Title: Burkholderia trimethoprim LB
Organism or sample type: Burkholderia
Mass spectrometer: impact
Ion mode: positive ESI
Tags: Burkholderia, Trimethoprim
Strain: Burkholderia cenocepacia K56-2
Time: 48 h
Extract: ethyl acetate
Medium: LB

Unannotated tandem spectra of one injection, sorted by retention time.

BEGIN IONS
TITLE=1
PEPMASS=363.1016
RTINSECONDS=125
363.1022 100
318.1168 7
317.1138 42
316.1069 44
299.1028 18
267.1322 17
196.0946 26
171.0563 7
139.0843 21
125.0683 27
END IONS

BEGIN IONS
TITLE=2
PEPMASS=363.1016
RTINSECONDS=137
363.1018 100
318.1165 7
317.1133 52
316.1068 53
267.1313 21
254.1242 5
196.0945 32
183.1122 5
139.0842 32
125.0683 38
END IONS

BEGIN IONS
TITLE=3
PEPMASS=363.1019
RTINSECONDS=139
363.1012 100
318.1166 8
317.1135 57
316.1065 55
267.1316 20
254.1240 6
197.0997 8
196.0941 49
139.0839 49
125.0684 52
END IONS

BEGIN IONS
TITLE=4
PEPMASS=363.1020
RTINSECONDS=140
363.1017 100
318.1151 9
317.1137 58
316.1064 61
267.1321 26
254.1238 6
197.0998 8
196.0941 53
139.0844 49
125.0685 59
END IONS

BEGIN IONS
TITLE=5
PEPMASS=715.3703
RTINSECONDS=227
524.2463 7
523.2435 24
506.2360 19
505.2322 65
332.1217 9
331.1176 67
314.1104 15
313.1066 100
296.0998 13
295.0963 81
END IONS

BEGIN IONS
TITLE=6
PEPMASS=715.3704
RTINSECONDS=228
524.2485 7
523.2435 23
506.2360 16
505.2330 62
332.1215 8
331.1178 67
314.1108 11
313.1070 100
296.0999 12
295.0964 84
END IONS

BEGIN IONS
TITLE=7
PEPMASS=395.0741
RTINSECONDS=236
334.0788 5
333.0866 13
332.0830 100
268.1342 4
267.1315 18
203.0271 6
197.1017 4
196.0944 21
140.0871 4
139.0840 67
END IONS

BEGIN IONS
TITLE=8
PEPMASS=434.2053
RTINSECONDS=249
268.1135 5
267.1109 24
245.1288 17
191.0872 8
190.0838 100
120.0808 4
END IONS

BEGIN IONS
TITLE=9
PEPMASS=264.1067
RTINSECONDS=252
264.1102 100
262.0986 9
247.0872 10
220.0965 9
219.0924 36
206.0839 3
199.0621 3
118.0403 3
91.0551 3
END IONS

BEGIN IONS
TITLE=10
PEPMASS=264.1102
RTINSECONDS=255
264.1113 100
262.0975 10
247.0862 9
220.0965 11
219.0918 36
199.0629 3
151.0459 3
120.0812 3
118.0407 3
91.0552 3
END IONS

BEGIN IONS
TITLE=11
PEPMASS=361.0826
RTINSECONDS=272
361.0825 21
282.1145 15
253.1119 8
221.1404 4
137.0823 6
125.0898 8
124.0868 100
123.0790 77
110.0713 70
END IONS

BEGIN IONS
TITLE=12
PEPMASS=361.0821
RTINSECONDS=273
361.0822 22
282.1136 15
253.1113 6
221.1397 6
137.0828 6
125.0902 6
124.0869 100
123.0793 81
111.0750 4
110.0714 68
END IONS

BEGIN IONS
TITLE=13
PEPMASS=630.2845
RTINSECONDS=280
508.2215 2
389.1702 3
387.1648 4
386.6634 12
386.1620 28
266.0983 3
265.1042 7
264.1017 100
245.1288 4
END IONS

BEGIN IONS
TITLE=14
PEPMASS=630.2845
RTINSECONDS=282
389.1713 3
388.1712 3
387.1616 3
386.6635 14
386.1613 31
265.1050 5
264.1020 100
245.1282 5
END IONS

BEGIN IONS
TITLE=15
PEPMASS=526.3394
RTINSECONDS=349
301.1746 13
300.1707 70
229.1551 6
227.1747 5
170.0603 3
155.0811 2
131.0685 7
130.0653 100
127.0872 2
70.0649 3
END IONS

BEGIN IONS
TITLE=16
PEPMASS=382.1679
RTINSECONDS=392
382.1679 50
366.2010 12
338.2076 13
267.1341 79
255.1136 34
239.1394 12
215.1396 26
215.0166 12
207.1128 15
70.0649 100
END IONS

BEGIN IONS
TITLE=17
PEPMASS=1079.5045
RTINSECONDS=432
1079.5061 35
553.2552 5
552.2503 29
551.2474 100
534.2399 4
533.2380 12
438.1637 3
255.1128 2
251.1368 6
END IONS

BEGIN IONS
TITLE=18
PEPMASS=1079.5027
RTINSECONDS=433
1079.5049 32
553.2531 4
552.2507 27
551.2474 100
534.2397 4
533.2361 13
438.1635 3
283.1084 3
255.1135 3
251.1367 4
END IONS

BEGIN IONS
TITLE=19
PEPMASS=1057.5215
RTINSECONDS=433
529.2662 5
512.2579 17
511.2546 63
380.1601 17
284.1102 12
283.1077 69
256.1155 16
255.1126 100
229.1546 28
227.1176 10
END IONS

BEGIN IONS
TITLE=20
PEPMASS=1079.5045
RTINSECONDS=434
1079.5035 34
553.2537 6
552.2496 28
551.2468 100
534.2403 4
533.2361 13
438.1631 2
283.1074 2
255.1116 3
251.1363 5
END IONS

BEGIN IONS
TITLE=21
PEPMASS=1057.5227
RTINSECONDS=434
529.2631 6
512.2579 15
511.2539 60
380.1602 17
284.1103 12
283.1071 69
256.1155 15
255.1122 100
229.1541 28
227.1175 10
END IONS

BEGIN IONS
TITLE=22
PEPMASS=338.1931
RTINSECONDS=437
338.1930 100
320.1832 15
120.0799 5
END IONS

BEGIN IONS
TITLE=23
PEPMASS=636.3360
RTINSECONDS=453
636.3368 31
524.2554 29
523.2531 100
477.2474 11
382.1746 5
377.1870 9
376.1844 62
279.1319 6
215.1386 8
70.0649 10
END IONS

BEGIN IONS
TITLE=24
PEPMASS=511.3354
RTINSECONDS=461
269.1555 3
268.1520 27
267.1757 17
266.1728 100
END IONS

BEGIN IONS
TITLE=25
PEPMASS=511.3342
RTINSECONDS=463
268.1520 34
267.1767 16
266.1727 100
END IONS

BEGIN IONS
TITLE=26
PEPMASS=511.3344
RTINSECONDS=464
268.1518 19
267.1758 18
266.1727 100
END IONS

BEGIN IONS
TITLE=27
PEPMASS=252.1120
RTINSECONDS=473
252.1128 100
207.1128 9
156.0439 3
143.0603 26
82.0648 2
END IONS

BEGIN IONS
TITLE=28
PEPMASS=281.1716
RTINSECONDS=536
281.1719 100
265.1075 3
149.0221 3
119.0488 63
91.0539 8
END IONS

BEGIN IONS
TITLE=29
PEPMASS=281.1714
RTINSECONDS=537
281.1717 100
119.0487 29
91.0538 2
END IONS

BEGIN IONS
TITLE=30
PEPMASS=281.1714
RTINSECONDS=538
281.1719 100
149.0228 2
119.0493 13
91.0542 2
END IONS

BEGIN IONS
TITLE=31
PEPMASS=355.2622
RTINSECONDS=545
355.2628 100
213.1631 9
159.1171 14
147.1171 10
145.1007 11
133.1006 11
119.0854 13
107.0853 12
105.0689 16
95.0845 13
END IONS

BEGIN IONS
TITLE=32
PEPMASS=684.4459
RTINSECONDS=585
416.2153 13
415.2115 47
281.1388 10
270.2430 20
225.2406 4
224.2369 27
135.0801 29
120.0887 10
119.0853 100
107.0856 5
END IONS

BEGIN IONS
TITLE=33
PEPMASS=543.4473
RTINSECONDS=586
271.2468 20
270.2426 100
244.2147 25
227.2117 4
225.2414 14
224.2375 84
157.1462 6
109.1009 4
95.0858 4
86.0599 3
END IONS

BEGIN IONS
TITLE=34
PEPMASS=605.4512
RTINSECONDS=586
337.2193 9
336.2168 45
271.2463 15
270.2427 100
225.2405 12
224.2375 85
182.0813 63
165.0544 23
136.0755 36
95.0846 4
END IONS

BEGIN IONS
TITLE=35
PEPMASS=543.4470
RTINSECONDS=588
272.2225 6
271.2464 17
270.2425 100
244.2139 23
227.2124 4
225.2401 15
224.2371 82
212.2010 16
157.1460 8
95.0852 4
END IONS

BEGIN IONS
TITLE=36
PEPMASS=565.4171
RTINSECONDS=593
295.2076 14
294.2039 100
270.2433 4
234.1819 14
END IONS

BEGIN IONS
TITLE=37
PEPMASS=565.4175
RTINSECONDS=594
295.2074 15
294.2037 100
270.2412 5
234.1828 15
END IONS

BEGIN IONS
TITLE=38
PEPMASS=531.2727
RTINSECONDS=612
531.2728 7
263.1289 6
135.0806 4
133.0644 11
120.0882 10
119.0852 100
118.0863 4
END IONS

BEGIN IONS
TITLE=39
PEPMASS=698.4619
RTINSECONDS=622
416.2141 11
415.2111 46
284.2584 11
281.1382 8
238.2528 11
135.0802 32
129.0543 4
120.0889 9
119.0853 100
107.0853 4
END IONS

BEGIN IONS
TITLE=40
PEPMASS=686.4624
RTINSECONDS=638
416.2146 11
415.2108 43
281.1378 8
272.2584 17
227.2560 4
226.2525 28
135.0801 31
120.0885 8
119.0852 100
107.0850 4
END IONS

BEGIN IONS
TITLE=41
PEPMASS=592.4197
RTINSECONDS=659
299.2769 15
298.2733 75
296.1573 5
295.1530 36
253.2715 15
252.2683 92
222.0844 5
221.0805 40
166.0208 9
165.0177 100
END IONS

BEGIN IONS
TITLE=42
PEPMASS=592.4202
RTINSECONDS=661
299.2771 13
298.2738 69
296.1570 6
295.1537 29
253.2713 12
252.2683 79
222.0841 4
221.0808 35
166.0214 7
165.0178 100
END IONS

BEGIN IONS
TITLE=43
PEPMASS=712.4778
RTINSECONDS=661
416.2146 11
415.2119 33
298.2742 21
281.1389 8
253.2708 5
252.2686 26
135.0801 31
129.0545 5
120.0888 9
119.0853 100
END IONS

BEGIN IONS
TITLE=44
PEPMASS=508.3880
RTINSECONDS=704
387.2889 11
386.7876 34
386.2862 74
377.7830 11
377.2812 21
301.1681 14
283.1576 23
267.1925 100
265.1466 19
209.0845 6
END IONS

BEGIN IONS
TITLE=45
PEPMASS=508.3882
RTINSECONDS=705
387.2884 8
386.7876 27
386.2859 56
377.7835 7
377.2809 15
301.1688 9
283.1579 15
267.1927 100
265.1466 16
241.1473 5
END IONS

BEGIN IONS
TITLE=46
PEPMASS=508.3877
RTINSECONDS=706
387.2881 8
386.7876 29
386.2856 59
377.7827 7
377.2804 16
301.1688 10
283.1580 17
267.1925 100
265.1468 17
227.0955 6
END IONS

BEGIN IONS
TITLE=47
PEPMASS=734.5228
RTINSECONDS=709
314.2959 2
313.2929 19
312.2896 100
267.2878 19
266.2841 98
END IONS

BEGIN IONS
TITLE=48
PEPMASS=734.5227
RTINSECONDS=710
314.2935 2
313.2928 21
312.2894 100
267.2875 14
266.2838 81
END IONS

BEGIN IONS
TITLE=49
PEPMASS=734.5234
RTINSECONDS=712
313.2926 18
312.2895 100
267.2877 15
266.2843 85
95.0857 2
END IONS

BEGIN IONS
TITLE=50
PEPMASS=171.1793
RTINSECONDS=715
171.1798 100
156.1387 8
103.1222 7
86.0965 60
END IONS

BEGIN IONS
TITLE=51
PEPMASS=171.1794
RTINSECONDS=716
171.1797 100
156.1376 9
142.1223 5
103.1229 7
86.0962 58
END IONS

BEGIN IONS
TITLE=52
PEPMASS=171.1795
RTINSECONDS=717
171.1796 100
156.1385 11
86.0963 58
69.0693 4
END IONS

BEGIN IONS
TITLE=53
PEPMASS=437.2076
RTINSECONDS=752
437.2081 100
307.1378 79
298.1325 37
297.0644 25
279.1060 24
279.0539 32
261.0433 33
222.9912 16
204.9804 18
195.0122 20
END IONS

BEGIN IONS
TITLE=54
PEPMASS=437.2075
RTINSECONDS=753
437.2086 100
307.1378 76
298.1324 36
297.0650 23
279.1067 24
279.0543 28
261.0435 32
217.0537 13
204.9809 19
195.0127 18
END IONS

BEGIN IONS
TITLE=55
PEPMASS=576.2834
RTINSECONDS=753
438.2116 5
437.7100 17
437.2082 31
307.1382 5
302.1443 10
301.1408 100
279.1065 5
251.0752 7
242.0696 4
223.0438 4
END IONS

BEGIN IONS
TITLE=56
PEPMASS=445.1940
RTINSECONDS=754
351.0892 15
306.1190 100
278.0874 78
250.0563 57
222.0247 19
220.9533 21
202.9989 20
164.9633 16
149.0233 41
105.0335 26
END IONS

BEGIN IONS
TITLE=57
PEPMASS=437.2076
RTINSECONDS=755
437.2084 100
307.1378 81
298.1324 35
297.0646 24
279.1063 24
279.0541 30
261.0433 33
222.9916 14
204.9807 19
195.0126 18
END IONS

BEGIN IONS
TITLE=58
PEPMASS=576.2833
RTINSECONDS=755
438.2117 5
437.7104 17
437.2088 32
307.1383 5
302.1443 9
301.1411 100
279.1069 4
251.0756 6
242.0697 3
223.0438 4
END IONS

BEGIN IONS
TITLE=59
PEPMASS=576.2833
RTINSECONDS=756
438.2119 4
437.7102 14
437.2086 26
307.1380 5
302.1445 10
301.1410 100
279.1066 3
251.0751 6
223.0437 4
149.0232 3
END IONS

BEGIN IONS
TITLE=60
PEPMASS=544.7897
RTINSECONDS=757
490.2333 8
489.2281 33
471.2170 22
406.7153 12
406.2159 40
405.7148 100
210.9679 6
192.9570 6
149.0226 14
136.9320 7
END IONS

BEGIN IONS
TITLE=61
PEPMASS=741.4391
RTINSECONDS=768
741.4384 100
683.4310 1
END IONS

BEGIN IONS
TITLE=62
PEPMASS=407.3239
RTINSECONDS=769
407.3239 100
406.2761 12
END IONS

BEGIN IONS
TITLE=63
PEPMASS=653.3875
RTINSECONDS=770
653.3866 100
595.3821 4
567.2802 2
376.2541 4
375.2508 23
END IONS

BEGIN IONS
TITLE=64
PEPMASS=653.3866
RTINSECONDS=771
653.3864 100
596.3840 1
595.3809 4
567.2789 1
376.2549 4
375.2504 16
END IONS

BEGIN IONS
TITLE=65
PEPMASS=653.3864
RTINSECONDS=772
653.3870 100
596.3857 2
595.3834 5
568.2826 1
567.2793 1
377.2608 1
376.2532 6
375.2508 23
301.1266 1
271.1513 1
END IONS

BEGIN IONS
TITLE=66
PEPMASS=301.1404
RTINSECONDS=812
301.1410 100
95.0858 4
80.0490 9
END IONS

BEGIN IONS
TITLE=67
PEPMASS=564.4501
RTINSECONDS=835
429.3358 19
428.8346 54
428.3329 100
347.2101 8
329.2003 11
311.1888 14
301.2083 6
295.2242 50
283.1940 10
265.1831 5
END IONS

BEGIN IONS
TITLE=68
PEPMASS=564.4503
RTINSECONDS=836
429.3356 17
428.8348 54
428.3329 100
347.2108 7
329.2001 12
311.1885 16
301.2075 7
296.2277 5
295.2239 56
283.1945 11
END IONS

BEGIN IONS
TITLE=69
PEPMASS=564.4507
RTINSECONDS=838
429.3372 14
428.8341 51
428.3324 100
347.2112 8
329.1999 10
311.1889 12
301.2058 7
295.2241 36
293.1809 5
283.1946 9
END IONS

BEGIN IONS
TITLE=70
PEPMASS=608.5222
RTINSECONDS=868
355.2714 3
354.2990 11
354.2702 17
353.2663 100
279.2490 2
278.2452 22
104.0707 15
END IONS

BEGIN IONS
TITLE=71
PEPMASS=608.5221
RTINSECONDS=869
354.2703 20
353.2666 100
279.2509 4
278.2453 18
104.0703 8
END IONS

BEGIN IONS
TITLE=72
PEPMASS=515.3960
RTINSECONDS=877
515.3953 40
387.2425 18
350.7594 45
350.2574 100
313.2049 13
295.1943 16
231.1433 35
223.0489 23
131.0016 13
112.0279 33
END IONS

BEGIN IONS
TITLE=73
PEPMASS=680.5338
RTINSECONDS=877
516.3996 8
515.8974 21
515.3959 32
387.2418 3
354.2696 17
353.2662 100
351.2609 7
350.7595 32
350.2575 69
231.1428 12
END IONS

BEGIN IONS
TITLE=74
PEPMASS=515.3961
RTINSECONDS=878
515.3960 32
387.2427 16
350.7596 39
350.2578 100
313.2053 12
295.1946 16
231.1430 36
223.0489 23
131.0015 13
112.0279 25
END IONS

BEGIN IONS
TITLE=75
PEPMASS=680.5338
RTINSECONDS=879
516.3994 8
515.8976 21
515.3955 32
387.2419 3
354.2696 16
353.2660 100
351.2608 8
350.7593 32
350.2579 73
231.1427 12
END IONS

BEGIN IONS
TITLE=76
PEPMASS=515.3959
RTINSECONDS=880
515.3951 33
387.2421 17
350.7589 39
350.2572 100
313.2051 11
295.1943 14
231.1425 34
223.0487 20
131.0014 12
112.0277 24
END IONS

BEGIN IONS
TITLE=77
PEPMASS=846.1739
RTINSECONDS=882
516.9002 2
516.3994 7
515.8978 21
515.3958 34
359.2637 2
352.2556 2
351.7618 2
351.2607 11
350.7597 42
350.2579 100
END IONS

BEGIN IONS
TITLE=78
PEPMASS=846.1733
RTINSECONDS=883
680.5342 3
516.8996 2
516.3981 8
515.8968 24
515.3954 38
359.2628 3
351.7627 2
351.2602 10
350.7590 44
350.2576 100
END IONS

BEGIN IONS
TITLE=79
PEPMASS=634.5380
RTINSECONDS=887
354.2693 18
353.2661 100
305.2638 8
304.2611 41
302.1447 2
END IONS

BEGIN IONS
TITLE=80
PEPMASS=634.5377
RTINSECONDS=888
355.2725 3
354.2690 20
353.2659 100
305.2646 7
304.2613 46
END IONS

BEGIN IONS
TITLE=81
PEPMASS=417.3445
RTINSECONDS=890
417.3448 100
END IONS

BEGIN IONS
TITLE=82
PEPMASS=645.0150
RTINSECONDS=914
488.8809 12
488.3790 19
369.2311 16
351.2206 16
336.2584 9
335.2554 100
323.2271 7
305.2157 5
267.2674 6
95.0856 5
END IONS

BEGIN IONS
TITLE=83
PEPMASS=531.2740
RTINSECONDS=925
531.2733 5
263.1278 5
135.0820 3
133.0648 10
120.0884 11
119.0855 100
107.0860 3
91.0542 4
END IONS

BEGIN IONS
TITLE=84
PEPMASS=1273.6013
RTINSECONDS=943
1273.6018 44
639.3121 6
638.3085 34
637.3054 100
582.2458 4
581.2422 15
END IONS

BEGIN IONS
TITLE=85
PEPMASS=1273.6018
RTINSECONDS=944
1273.6033 35
639.3118 7
638.3091 34
637.3057 100
582.2466 4
581.2429 14
END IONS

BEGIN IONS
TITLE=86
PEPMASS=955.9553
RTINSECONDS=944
639.3113 8
638.3083 36
637.3052 100
583.2507 2
582.2463 10
581.2426 30
525.1801 3
END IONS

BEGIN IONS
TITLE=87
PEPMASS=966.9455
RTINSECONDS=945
966.9459 83
661.2922 6
660.2905 28
659.2872 80
639.3135 9
638.3086 35
637.3055 100
582.2465 10
581.2427 32
525.1812 4
END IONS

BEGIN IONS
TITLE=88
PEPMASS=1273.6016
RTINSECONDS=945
1273.6031 30
639.3125 8
638.3094 39
637.3059 100
582.2467 5
581.2433 17
END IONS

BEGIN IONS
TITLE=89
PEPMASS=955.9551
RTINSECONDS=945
639.3117 8
638.3090 37
637.3052 100
582.2469 10
581.2430 32
525.1812 3
END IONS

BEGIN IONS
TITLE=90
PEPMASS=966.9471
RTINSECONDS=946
966.9471 74
661.2949 6
660.2923 26
659.2877 80
654.3317 4
639.3101 8
638.3085 36
637.3060 100
582.2469 10
581.2439 33
END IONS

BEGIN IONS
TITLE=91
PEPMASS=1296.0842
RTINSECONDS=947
1296.0841 32
1293.5842 7
1293.0771 5
978.4382 10
977.9354 17
977.4342 16
661.2928 7
660.2901 36
659.2870 100
637.3055 5
END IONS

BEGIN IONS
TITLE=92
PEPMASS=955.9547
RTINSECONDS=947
660.2922 6
659.2879 16
639.3129 7
638.3080 37
637.3050 100
583.2521 2
582.2455 10
581.2427 31
525.1813 3
END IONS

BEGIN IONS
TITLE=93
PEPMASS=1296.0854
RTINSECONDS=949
1296.0859 50
1293.5944 7
978.9429 8
978.4383 16
977.9366 28
977.4340 26
661.2936 7
660.2900 34
659.2869 100
637.3048 6
END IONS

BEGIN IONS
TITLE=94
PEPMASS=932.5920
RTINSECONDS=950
932.5930 28
639.3122 5
638.3078 35
637.3048 100
582.2457 24
581.2424 80
526.1823 4
525.1792 17
393.0866 11
296.2949 17
END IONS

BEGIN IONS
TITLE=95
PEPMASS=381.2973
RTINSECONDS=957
381.2975 100
331.2180 7
313.2046 9
295.1952 10
104.0711 7
84.0809 5
END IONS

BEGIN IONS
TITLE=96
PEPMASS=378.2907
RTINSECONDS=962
378.2915 100
336.2887 49
245.1582 19
223.0491 18
131.0021 31
121.0337 12
112.0282 39
END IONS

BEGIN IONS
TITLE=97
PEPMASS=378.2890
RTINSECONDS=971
378.2896 100
359.2466 13
341.3042 12
341.2368 18
323.2256 21
223.0492 9
149.0134 15
131.0015 32
112.0287 19
95.0857 9
END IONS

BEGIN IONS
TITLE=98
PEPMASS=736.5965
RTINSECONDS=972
558.4462 6
557.9449 16
557.4428 21
382.3013 20
381.2977 100
379.2924 6
378.7911 23
378.2894 44
245.1593 5
END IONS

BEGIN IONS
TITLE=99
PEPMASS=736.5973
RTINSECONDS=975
558.4449 5
557.9438 14
557.4417 19
382.3008 19
381.2971 100
379.2921 6
378.7908 19
378.2894 40
245.1588 4
END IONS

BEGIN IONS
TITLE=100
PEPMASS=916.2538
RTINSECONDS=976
737.0985 3
736.5959 4
558.9471 3
558.4454 11
557.9445 31
557.4423 44
379.7935 3
379.2924 13
378.7904 47
378.2889 100
END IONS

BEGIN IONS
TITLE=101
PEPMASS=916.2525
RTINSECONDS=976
737.1008 4
736.5959 4
558.9471 3
558.4461 12
557.9445 30
557.4430 46
380.2861 3
379.2924 14
378.7912 48
378.2895 100
END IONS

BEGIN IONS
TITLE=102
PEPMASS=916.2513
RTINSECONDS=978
737.0991 3
736.5967 4
558.9468 3
558.4460 11
557.9447 34
557.4429 45
380.2870 3
379.2925 12
378.7910 44
378.2893 100
END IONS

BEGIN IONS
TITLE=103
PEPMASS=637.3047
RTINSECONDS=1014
637.3047 100
394.0889 8
393.0870 61
337.0238 49
260.9926 15
251.0470 4
148.1193 5
147.1170 33
83.0490 8
END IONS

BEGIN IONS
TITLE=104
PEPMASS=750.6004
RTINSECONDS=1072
415.2717 3
414.2702 27
413.2662 100
360.3256 2
301.1408 11
189.0163 2
END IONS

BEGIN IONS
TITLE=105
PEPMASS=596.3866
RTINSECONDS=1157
596.3882 8
551.3286 12
495.2679 4
440.2084 23
439.2046 97
384.1451 21
383.1419 100
328.0829 7
327.0790 43
251.0480 5
END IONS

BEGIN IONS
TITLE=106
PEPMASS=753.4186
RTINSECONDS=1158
753.4178 100
119.0865 3
101.0711 5
END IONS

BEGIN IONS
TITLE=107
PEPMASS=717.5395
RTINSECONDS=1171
717.5380 100
575.4649 4
420.2916 19
419.2888 77
183.0738 10
138.0526 4
137.0685 13
END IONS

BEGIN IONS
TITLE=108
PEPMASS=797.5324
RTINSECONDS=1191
797.5316 100
779.5184 5
765.5048 6
697.4435 6
545.3263 7
477.2650 7
272.1007 4
257.0799 4
END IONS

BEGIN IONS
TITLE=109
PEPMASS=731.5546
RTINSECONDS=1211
731.5524 100
591.5336 4
420.2895 15
419.2874 69
183.0739 7
137.0685 9
119.0860 3
END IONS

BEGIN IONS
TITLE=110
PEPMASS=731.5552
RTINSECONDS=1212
731.5543 100
591.5350 5
420.2908 16
419.2890 69
183.0747 9
137.0686 9
END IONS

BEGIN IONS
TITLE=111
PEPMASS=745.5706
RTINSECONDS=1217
745.5693 100
589.4805 3
435.3125 3
434.3081 17
433.3043 75
197.0900 7
152.0685 3
151.0842 17
END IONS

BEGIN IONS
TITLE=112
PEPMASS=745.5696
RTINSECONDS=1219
745.5698 100
589.4802 2
451.3196 2
435.3108 2
434.3077 18
433.3046 69
223.0712 2
197.0898 7
152.0687 3
151.0846 15
END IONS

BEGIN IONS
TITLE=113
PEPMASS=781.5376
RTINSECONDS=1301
781.5345 100
763.5234 8
425.2283 7
218.0549 5
END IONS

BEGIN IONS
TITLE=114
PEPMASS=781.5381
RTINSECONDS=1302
781.5363 100
763.5268 8
545.3231 5
425.2291 7
272.1019 4
END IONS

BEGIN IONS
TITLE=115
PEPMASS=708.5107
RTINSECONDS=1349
708.5100 58
664.4558 19
663.4520 44
607.3913 11
552.3324 17
551.3287 44
496.2695 29
495.2657 100
440.2067 8
439.2035 28
END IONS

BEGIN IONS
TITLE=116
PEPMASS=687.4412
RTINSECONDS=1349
687.4419 16
685.4340 100
END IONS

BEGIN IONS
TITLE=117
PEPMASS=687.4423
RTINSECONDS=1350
687.4419 16
685.4342 100
END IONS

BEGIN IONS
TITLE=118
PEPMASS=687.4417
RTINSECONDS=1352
687.4406 16
685.4340 100
END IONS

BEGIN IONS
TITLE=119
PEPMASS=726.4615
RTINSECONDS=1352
687.4396 11
686.4382 47
685.4344 100
END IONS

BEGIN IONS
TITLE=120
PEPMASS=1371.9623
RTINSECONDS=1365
1371.9579 5
710.5165 11
709.5142 49
708.5103 100
665.4594 5
664.4565 25
663.4531 57
608.3968 4
607.3903 10
END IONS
